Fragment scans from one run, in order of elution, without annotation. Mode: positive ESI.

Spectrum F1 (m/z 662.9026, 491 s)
strong (>30%): 187.1078 328.2227 329.1821 356.2180 469.3017
medium (5-30%): 129.1017 200.1283 239.1393 257.1495 258.1449 270.1812 298.1766 329.2247 330.1851 357.2209 370.2325 428.2499 470.3052 563.3481 582.3860 642.3813 643.3856

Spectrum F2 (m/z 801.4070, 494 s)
strong (>30%): 707.3713 801.4133
medium (5-30%): 116.0689 129.1017 329.1826 336.1889 366.1816 381.1522 435.2550 483.2594 562.3015 582.3206 603.2769 608.3240 609.3063 661.3632 702.3450
weak (<5%): 348.1674 469.2987 657.3925 675.3937 703.3573

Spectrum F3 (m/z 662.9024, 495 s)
strong (>30%): 187.1076 328.2228 329.1820 356.2181 469.3018
medium (5-30%): 129.1016 200.1283 239.1391 257.1498 258.1456 270.1808 330.1853 357.2209 370.2339 428.2507 470.3050 483.3158 541.3345 563.3486 582.3856 642.3809 662.9101

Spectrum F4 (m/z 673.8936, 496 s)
strong (>30%): 187.1079 253.1543 271.1655 329.1817 370.2342 483.3181
medium (5-30%): 143.1172 182.1177 200.1281 254.1571 258.1451 298.1760 330.1853 342.2390 356.2187 371.2371 428.2504 469.3013 484.3201 596.4012 642.3835 673.8969

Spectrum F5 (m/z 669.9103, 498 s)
strong (>30%): 187.1078 253.1547 271.1653 329.1821 370.2338 483.3176
medium (5-30%): 143.1172 182.1170 200.1280 254.1573 258.1447 298.1760 330.1850 342.2387 371.2367 384.2495 428.2505 484.3209 570.3558 596.4012 642.3816 669.9165

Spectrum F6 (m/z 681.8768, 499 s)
strong (>30%): 187.1077 253.1548 271.1655 329.1815 342.2379 351.1638 370.2342 483.3171
medium (5-30%): 143.1167 172.1334 182.1184 200.1270 258.1447 371.2370 484.3220 545.8328 546.3315 581.3483 581.8488 596.4035 664.3666 671.9014

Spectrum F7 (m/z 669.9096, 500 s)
strong (>30%): 187.1078 253.1545 271.1650 329.1820 370.2336 483.3173
medium (5-30%): 143.1172 182.1177 254.1572 258.1451 330.1850 342.2383 371.2372 384.2489 428.2503 484.3205 541.3337 570.3558 570.8577 596.4007 642.3811 669.9169

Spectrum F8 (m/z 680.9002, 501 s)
strong (>30%): 187.1080 253.1548 271.1654 329.1830 342.2381 351.1637 370.2329 483.3179 680.9048
medium (5-30%): 143.1176 172.1329 182.1180 200.1287 254.1588 258.1454 371.2362 384.2481 484.3200 581.3463 581.8432 596.4039 664.3655

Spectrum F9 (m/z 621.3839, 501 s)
strong (>30%): 232.1286 253.1550 267.1695 271.1677 331.1980 370.2353 384.2494 483.3207
medium (5-30%): 116.0700 129.1012 143.1161 161.0923 171.1124 182.1170 285.1808 342.2383 356.2185 415.2534 497.3348 511.3250 545.3285 596.3997

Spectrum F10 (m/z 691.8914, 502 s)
strong (>30%): 688.8896 689.3906 691.8974
medium (5-30%): 689.8913
weak (<5%): 116.0698 253.1543 669.8815

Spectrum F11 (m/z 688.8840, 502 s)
strong (>30%): 688.8893
medium (5-30%): 684.8920
weak (<5%): 116.0706 129.1006 187.1064 245.1842 253.1536 255.1358 324.2921 329.1816 340.2556 370.2374 414.2629 648.8667 648.8971 666.8844 667.3766 670.8909 679.8841 680.3962 685.3966 686.9450

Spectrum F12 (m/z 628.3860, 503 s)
strong (>30%): 116.0691 129.1014 197.1286 258.1451 287.2119 312.1920 315.2061 328.2229 356.2173 469.3018
medium (5-30%): 143.0816 169.1340 174.1286 182.1182 188.1456 200.1288 215.1386 239.1381 245.1854 257.1488 298.1759 357.2174

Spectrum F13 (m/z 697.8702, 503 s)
strong (>30%): 129.1018 187.1075 201.1243 213.1260 267.1740 384.2492 697.8757
medium (5-30%): 116.0698 143.1149 171.1104 199.1798 200.1258 253.1537 257.1976 370.2321 383.1003 633.8422 634.8437 658.8559 693.4088 693.9078 695.8896

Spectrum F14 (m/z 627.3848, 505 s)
strong (>30%): 116.0686 129.1016 143.0817 174.1279 182.1170 197.1282 239.1396 258.1457 287.2112 312.1913 315.2068 328.2213 356.2170 370.2342
medium (5-30%): 114.0547 169.1342 188.1446 257.1495 298.1752 357.2161 469.3009 470.3005

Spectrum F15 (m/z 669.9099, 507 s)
strong (>30%): 187.1076 329.1821 342.2386 370.2339 483.3170
medium (5-30%): 129.1015 214.1443 253.1549 258.1451 270.1811 271.1655 330.1849 343.1975 356.2187 371.2362 428.2506 469.3032 484.3199 563.3469 596.4009 642.3810 669.9161

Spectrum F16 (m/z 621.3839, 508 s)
strong (>30%): 232.1294 331.1979 342.2386 370.2329 483.3178
medium (5-30%): 129.1014 143.0810 161.0918 186.1498 214.1437 233.1324 253.1544 270.1810 271.1644 298.1769 324.2279 371.2372 444.2798 484.3196 514.8235 545.3286 596.4011

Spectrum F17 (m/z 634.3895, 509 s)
strong (>30%): 116.0698 129.1012 143.0808 253.1550 258.1452 370.2337
medium (5-30%): 114.0538 143.1163 182.1165 187.1092 196.1342 200.1252 214.1456 215.1392 232.1287 271.1664 298.1756 342.2395 357.2187 371.2382 483.3165 484.3146

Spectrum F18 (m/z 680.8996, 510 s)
strong (>30%): 129.1014 187.1081 253.1546 329.1817 342.2391 370.2336 483.3174
medium (5-30%): 186.1491 196.1329 201.1221 214.1436 258.1454 270.1809 271.1651 351.1636 371.2370 450.2303 484.3194 574.3389 664.3623 679.3807 680.9012

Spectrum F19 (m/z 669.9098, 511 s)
strong (>30%): 187.1077 329.1822 342.2387 370.2336 483.3174
medium (5-30%): 129.1014 214.1439 253.1548 258.1452 270.1813 271.1653 330.1849 371.2363 428.2505 484.3198 541.3345 563.3486 563.8481 596.4011 642.3817 660.9102 669.9156

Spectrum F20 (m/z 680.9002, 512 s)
strong (>30%): 187.1077 253.1547 329.1823 342.2391 343.1977 370.2337 483.3173 680.9055
medium (5-30%): 129.1014 186.1486 201.1238 214.1434 267.1697 271.1655 351.1645 371.2368 384.2495 442.2678 484.3213 574.3383 596.4019 664.3642

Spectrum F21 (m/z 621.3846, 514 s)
strong (>30%): 129.1017 232.1292 342.2389 370.2338 483.3178
medium (5-30%): 157.0985 161.0915 196.1334 214.1427 233.1322 253.1536 270.1840 271.1656 298.1765 331.1993 371.2368 484.3189 514.8198 545.3281 596.4005 597.4052 612.3832

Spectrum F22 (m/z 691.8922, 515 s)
strong (>30%): 187.1078 267.1708 285.1807 329.1833 351.1645 356.2541 384.2500 497.3338 687.9138 688.4142 688.8992 689.3954 691.8970
medium (5-30%): 143.1177 196.1335 214.1427 385.2539 498.3366 545.8305 581.3478 581.8472 689.8973

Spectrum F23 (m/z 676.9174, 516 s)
strong (>30%): 187.1077 267.1702 285.1808 329.1820 384.2492 497.3330
medium (5-30%): 143.1172 196.1331 214.1443 258.1451 268.1734 298.1760 330.1850 356.2543 385.2522 428.2507 498.3357 570.3555 570.8573 610.4166 642.3809 676.9233

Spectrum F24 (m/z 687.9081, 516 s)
strong (>30%): 187.1080 267.1699 285.1801 329.1822 351.1640 384.2495 497.3326 687.9137
medium (5-30%): 143.1173 186.1479 196.1328 214.1435 268.1743 356.2547 385.2514 450.2309 498.3354 545.8288 581.3471 581.8493 610.4182 664.3639

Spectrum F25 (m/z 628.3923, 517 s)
strong (>30%): 232.1293 267.1705 285.1805 356.2550 384.2492 497.3332
medium (5-30%): 143.0803 143.1172 161.0922 196.1335 214.1435 233.1315 268.1730 298.1762 316.1872 331.1976 385.2522 415.2551 498.3358 521.8284 545.3293 610.4183

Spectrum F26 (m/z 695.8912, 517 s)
strong (>30%): 695.8962
weak (<5%): 186.1503 258.1446 267.1700 329.1826 384.2508 497.3349 589.3311 639.8546 664.8746 673.8848 674.3907 676.8945 677.3942 677.8981 686.9036 687.3894 688.9028 689.8978 691.8978 692.4012 692.9049

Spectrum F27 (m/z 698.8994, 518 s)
strong (>30%): 695.8970 696.3997 696.9008 698.9047
medium (5-30%): 697.3990

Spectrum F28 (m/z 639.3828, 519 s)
strong (>30%): 129.1006 143.0815 186.1479 196.1335 253.1546 258.1447 259.1466 267.1707 370.2343
medium (5-30%): 114.0537 116.0699 214.1450 215.1468 232.1293 254.1592 298.1776 342.2393 371.2382 384.2490 483.3234 484.3204 639.3812

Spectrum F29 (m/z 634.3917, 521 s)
strong (>30%): 258.1447 342.2382 370.2335 483.3169
medium (5-30%): 116.0695 129.1018 143.0814 187.1082 196.1325 214.1440 215.1409 253.1549 259.1483 271.1657 298.1766 343.2425 357.2139 371.2361 484.3184 527.8278 571.3448 596.3990

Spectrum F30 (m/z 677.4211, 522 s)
strong (>30%): 129.1011 187.1078 196.1332 201.1232 253.1547 267.1704 285.1808 298.1761 329.1820 342.2394 343.1978 356.2553 370.2347 384.2497 483.3169 497.3331
medium (5-30%): 143.0808 143.1175 214.1438 272.1612 371.2368 442.2664

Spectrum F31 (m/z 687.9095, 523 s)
strong (>30%): 187.1073 201.1235 281.1860 299.1972 329.1817 342.2387 343.1979 370.2336 384.2495 398.2654 428.2503 483.3185 511.3492 581.3491 687.9136
medium (5-30%): 214.1426 253.1544 267.1702 272.1617 365.1801 399.2680 497.3351

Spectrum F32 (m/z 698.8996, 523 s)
strong (>30%): 695.8978 698.9057
medium (5-30%): 696.3983 696.8993
weak (<5%): 201.1231 281.1868 398.2644 672.8629 673.8819 676.8859 694.9033 695.4269 696.9641

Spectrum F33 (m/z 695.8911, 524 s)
strong (>30%): 695.8976
medium (5-30%): 129.1017 187.1072 201.1247 214.1461 253.1553 281.1851 297.1511 325.6632 326.1635 347.6738 351.1644 398.2647 664.8804 665.3809 673.8836 674.3857 676.8924 677.3920 686.8939 689.9043
weak (<5%): 299.1996

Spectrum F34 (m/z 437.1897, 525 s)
strong (>30%): 95.0839 129.1024
medium (5-30%): 99.0412 129.0683 130.1045 143.1177 144.1022 145.0773 171.1098 172.0798 185.1082 203.0821 227.1736 254.1254 268.1670 297.2656 349.2357 360.2980 422.3310 422.8288 423.3315 437.1956

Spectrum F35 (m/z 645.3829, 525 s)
strong (>30%): 143.0808 196.1331 258.1452 267.1702 285.1813 384.2498
medium (5-30%): 114.0539 116.0697 143.1169 171.1141 187.1077 187.1457 213.1605 214.1455 268.1730 284.1971 298.1760 316.1877 356.2536 357.2127 385.2519 497.3347

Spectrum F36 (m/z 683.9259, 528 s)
strong (>30%): 201.1233 267.1709 285.1807 343.1976 384.2492 497.3333
medium (5-30%): 143.1167 196.1332 214.1439 272.1610 329.1830 344.1992 356.2538 370.2333 385.2522 398.2644 442.2661 498.3350 555.3495 577.3640 610.4172 656.4000

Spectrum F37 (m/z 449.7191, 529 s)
strong (>30%): 327.6517 350.6539 377.1870 400.1895 400.6905 449.7238
medium (5-30%): 129.1014 328.1531 336.6588 337.1593 337.6615 351.1566 377.6886 391.1830 401.1922
weak (<5%): 269.1231 341.1633

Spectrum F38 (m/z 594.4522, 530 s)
strong (>30%): 129.1015 243.1822 594.4576
medium (5-30%): 101.1059 257.1954 301.1514 324.2914
weak (<5%): 115.0871 130.1035 226.1551 244.1842 329.1802 434.8613

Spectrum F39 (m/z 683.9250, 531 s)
strong (>30%): 201.1233 267.1703 285.1810 343.1978 384.2492 497.3330
medium (5-30%): 143.1175 196.1333 214.1443 268.1730 344.2006 356.2543 385.2527 442.2657 498.3364 555.3491 577.3634 577.8638 610.4165 611.4199 656.3963 683.9300

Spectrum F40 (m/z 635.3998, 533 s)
strong (>30%): 246.1451 267.1709 285.1810 384.2495 497.3339
medium (5-30%): 143.0811 143.1186 171.1132 175.1073 196.1333 247.1470 298.1758 316.1870 345.2135 356.2545 385.2524 458.2989 498.3352 528.8377 529.3405 559.3445 610.4172

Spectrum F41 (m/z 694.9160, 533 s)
strong (>30%): 201.1233 267.1693 285.1802 356.2529 384.2494 497.3343 694.9210
medium (5-30%): 196.1335 214.1440 268.1725 272.1616 343.1973 365.1795 385.2525 498.3356 552.8364 553.3383 588.3544 588.8575 610.4169 678.3826 685.9150

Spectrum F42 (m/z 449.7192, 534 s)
strong (>30%): 400.1892 400.6913
medium (5-30%): 95.0840 129.1019 173.1307 190.1243 335.6665 340.2568 350.6568 358.6685 359.1787 377.1870 378.1633 379.1607 399.8098 401.1989 401.6991 408.2019 409.1736 429.3407 442.3096 445.2891

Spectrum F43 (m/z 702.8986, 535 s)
strong (>30%): 702.9066
weak (<5%): 201.1246 215.1404 267.1671 301.1562 343.1974 384.2477 454.7414 497.3341 547.3216 616.3478 669.2185 680.8920 681.3942 683.8943 684.3963 693.9005 697.4093 698.9053 699.4030 699.9041 700.8903

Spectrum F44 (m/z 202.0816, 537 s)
strong (>30%): 115.0530 116.0489 140.0492 142.0649
medium (5-30%): 117.0543 130.0656 131.0693 141.0565 143.0672 144.0441 156.0805 159.0672 170.0597 188.0693
weak (<5%): 146.0728 155.0743 160.0708

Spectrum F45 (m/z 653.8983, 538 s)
strong (>30%): 129.1019 172.1335 182.1172 187.1080 200.1275 239.1393 257.1505 328.2239 329.1824 356.2185 357.2228
medium (5-30%): 143.0800 157.0960 240.1402 242.1484 258.1464 270.1809 310.2124 428.2503 469.3021 470.3036 554.3433

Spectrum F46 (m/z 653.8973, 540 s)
strong (>30%): 129.1015 200.1280 328.2226 356.2181 469.3017
medium (5-30%): 172.1337 187.1075 239.1390 257.1507 329.1826 329.2255 338.2297 357.2223 370.2319 428.2509 470.3078 554.3430 554.8448 582.3891 644.8967 645.3998 653.9013

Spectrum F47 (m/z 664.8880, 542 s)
strong (>30%): 119.0845 256.2632 664.8936
medium (5-30%): 116.0693 120.0879 129.1021 135.0793 172.1339 200.1286 214.1448 238.2539 253.1550 328.2220 356.2200 370.2326 415.2123 416.2166 437.1925 469.3048 487.2864 565.3323 656.3828

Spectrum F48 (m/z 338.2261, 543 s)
strong (>30%): 95.0839 109.0996 114.0905 129.1016 147.1108 185.1636 275.2482 276.2529 338.2280
medium (5-30%): 117.0567 119.0830 132.0451 134.0843 144.0805 169.0676 200.1060 213.1616 225.1434 226.1507 235.1268 256.2692 260.1984

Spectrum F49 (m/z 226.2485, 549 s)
strong (>30%): 95.0842 109.1000
medium (5-30%): 95.0156 96.0857 107.0451 121.9872 123.0559 123.0793 124.0755 125.0714 126.0297 127.0366 137.9615 140.9894 141.0698 168.9471 172.9017 180.0799 181.0931 190.9978 194.1128 199.0877

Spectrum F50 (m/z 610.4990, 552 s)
strong (>30%): 129.1019 243.1822 610.5042
medium (5-30%): 115.0839 119.0844 130.1042 151.1118 193.1341 310.2750 338.3084 401.1977 437.1922 608.4729
weak (<5%): 95.0855 208.1436 214.1470 244.1840 324.2896 339.3035 387.3246 405.2898 576.6370

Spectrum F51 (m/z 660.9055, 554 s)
strong (>30%): 253.1552 271.1649 370.2337 483.3185
medium (5-30%): 129.1022 143.1171 172.1338 182.1187 187.1090 200.1267 254.1563 329.1833 342.2387 371.2366 428.2510 484.3223 554.8424 561.3533 596.4037 642.3823 651.9080 660.9123

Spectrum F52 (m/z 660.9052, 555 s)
strong (>30%): 253.1548 271.1657 342.2391 370.2339 483.3178
medium (5-30%): 129.1013 143.1171 186.1493 187.1080 200.1280 214.1438 254.1579 272.1697 329.1818 343.2422 371.2377 484.3206 525.8323 554.3425 554.8456 561.3514 660.9106

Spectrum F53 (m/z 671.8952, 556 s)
strong (>30%): 253.1549 342.2388 370.2340 483.3173 671.9008
medium (5-30%): 129.1011 143.1152 186.1490 200.1298 214.1447 271.1650 371.2349 484.3228 487.2891 487.7924 536.8217 537.3265 565.3325 565.8328 572.3414 662.8994 663.3973

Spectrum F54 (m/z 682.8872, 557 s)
strong (>30%): 679.8848 680.3856 682.8930
medium (5-30%): 680.8863 681.3870
weak (<5%): 370.2351

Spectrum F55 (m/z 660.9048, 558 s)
strong (>30%): 253.1546 342.2386 370.2334 483.3174 554.3433
medium (5-30%): 129.1015 186.1488 187.1078 196.1326 214.1436 270.1811 271.1652 329.1825 343.2411 371.2365 428.2508 484.3202 554.8450 555.3467 651.9058 652.4072 660.9109

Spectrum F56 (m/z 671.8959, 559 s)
strong (>30%): 214.1441 370.2336 565.3351 671.9005
medium (5-30%): 129.1015 186.1490 196.1329 253.1542 271.1657 342.2378 343.2433 371.2372 483.3188 484.3176 487.2889 487.7899 536.8239 565.8367 566.3376 657.9064 662.8967 663.3965

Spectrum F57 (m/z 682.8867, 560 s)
strong (>30%): 679.8848 680.3855 682.8919
medium (5-30%): 680.8861
weak (<5%): 671.9058 672.4034

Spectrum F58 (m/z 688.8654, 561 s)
strong (>30%): 187.1082 253.1552 688.8685
medium (5-30%): 95.0846 124.0740 129.1010 130.0494 196.1321 214.1437 270.2776 329.1843 342.2389 370.2358 405.7059 437.1936 596.3264 666.8621 679.3670 683.8952 684.3972 684.9009 686.8584

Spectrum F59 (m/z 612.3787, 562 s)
strong (>30%): 129.1012 186.1489 196.1327 214.1445 232.1287 253.1547 342.2392 370.2346 610.3485
medium (5-30%): 161.0932 197.1262 209.1304 215.1373 270.1431 270.1790 271.1658 324.2286 331.2019 371.2380 483.3169 505.8148 506.3197

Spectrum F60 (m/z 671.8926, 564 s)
strong (>30%): 129.1014 253.1544 370.2338
medium (5-30%): 143.1161 182.1182 186.1492 196.1329 200.1285 214.1448 253.2305 267.1696 271.1650 342.2389 371.2375 384.2505 483.3174 487.2883 565.3329 565.8345 572.3377 662.8984 671.8961

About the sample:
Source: Photorhabdus or Xenorhabdus
Mass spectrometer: impact
Study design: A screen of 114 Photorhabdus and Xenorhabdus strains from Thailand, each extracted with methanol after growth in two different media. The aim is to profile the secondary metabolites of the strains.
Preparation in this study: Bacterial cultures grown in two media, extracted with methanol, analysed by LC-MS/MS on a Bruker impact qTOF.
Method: Bruker impact qTOF LC-MS/MS
Material: bacterial culture extract
Extract: methanol
Dataset: PhotoXeno Thai screen
Accession: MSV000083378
